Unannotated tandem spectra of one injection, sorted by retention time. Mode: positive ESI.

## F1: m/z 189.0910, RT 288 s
w 0-15%: 63.961	63.965	143.085	119.086	147.117	144.947	162.099	146.105	121.065	145.101	91.055	145.065	165.007	167.003	95.086
m 15-50%: 189.091	133.101	146.073	105.070
s 50-100%: 161.096

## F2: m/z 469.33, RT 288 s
w 0-15%: 175.148	217.086	405.316
m 15-50%: 119.086	161.132	133.101	173.132	285.184	109.101	145.101	187.148	265.195	219.102	159.117	189.164	157.101	197.132	149.133	81.070	205.086	163.148	147.116	93.070
s 50-100%: 233.081	107.086	135.117	121.102	95.086

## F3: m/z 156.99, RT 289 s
w 0-15%: 92.948	78.998	126.955	72.938	110.072	53.940
m 15-50%: 106.992	74.938	133.975	97.008
s 50-100%: 115.964	125.003

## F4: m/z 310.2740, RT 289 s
w 0-15%: 67.055	95.086	63.933	262.253	293.268	264.269	121.101	98.097	63.930	107.086	109.102	79.055	57.070	135.117	94.065	56.050	69.070	119.086	97.102	83.086
m 15-50%: 124.076	310.274	60.045	93.070	81.070	74.061	274.253
s 50-100%: 292.263

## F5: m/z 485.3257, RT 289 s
w 0-15%: 121.101	233.153	161.096	159.117	81.070	173.133	149.095	175.149	215.143	368.266	199.148	123.117	217.159	177.164	191.143
m 15-50%: 187.148	467.315	107.086	109.101	189.164	205.159	147.117	119.086	133.101	135.117	421.308
s 50-100%: 95.086	485.325

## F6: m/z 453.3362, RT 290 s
m 15-50%: 109.102	175.148	173.133	81.070	105.070	123.117	215.179	213.164	135.117	161.132	147.117	407.331	93.070	219.175	64.031	191.180	203.180	131.086
s 50-100%: 201.164	95.086	119.086	107.086	189.164	121.101	187.148	133.101	159.117	145.101

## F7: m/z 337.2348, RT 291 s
w 0-15%: 243.144	119.086	272.976	79.022	91.055	95.086	209.013	60.004	92.858	181.016	165.055	328.125	132.024	116.948
s 50-100%: 337.235

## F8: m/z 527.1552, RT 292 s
w 0-15%: 510.145	449.122	446.099	64.946	393.096	418.103	464.106	463.100	459.109	495.127	64.949	435.105	481.146
m 15-50%: 478.123
s 50-100%: 477.118	509.144

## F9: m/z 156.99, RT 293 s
w 0-15%: 78.998	92.948	116.973	72.938	126.955	110.072
m 15-50%: 74.938	97.008	133.975
s 50-100%: 115.964	125.003	106.992

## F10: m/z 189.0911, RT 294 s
w 0-15%: 173.060	63.934	158.072	175.071	157.065	105.070	171.080	133.101
m 15-50%: 174.067	161.096
s 50-100%: 189.091

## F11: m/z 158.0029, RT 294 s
w 0-15%: 128.951	117.960	74.938	55.935	135.945	133.975	102.092	72.045	146.961	92.949	76.934	158.003	130.008	153.956	135.970	107.951
m 15-50%: 97.008	115.964	78.998
s 50-100%: 125.003	106.992

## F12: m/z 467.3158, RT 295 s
w 0-15%: 189.163	119.086	95.086	189.127	379.300	105.070	215.143	161.133	121.101	159.117	107.086	203.144	205.159	173.133	395.258	185.133	213.127	145.100
m 15-50%: 421.310	187.148	425.304	449.306	217.158	175.148	199.149	403.299
s 50-100%: 467.316	231.138

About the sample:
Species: Euphorbiaceae
Mass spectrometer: Q-Exactive Plus
Preparation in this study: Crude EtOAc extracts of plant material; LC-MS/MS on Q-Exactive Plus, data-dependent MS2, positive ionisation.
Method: Q-Exactive Plus, ddMS2, positive mode
Material: plant crude extract
Setting: New Caledonia
Extract: ethyl acetate
Data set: New Caledonian Euphorbiaceae part2
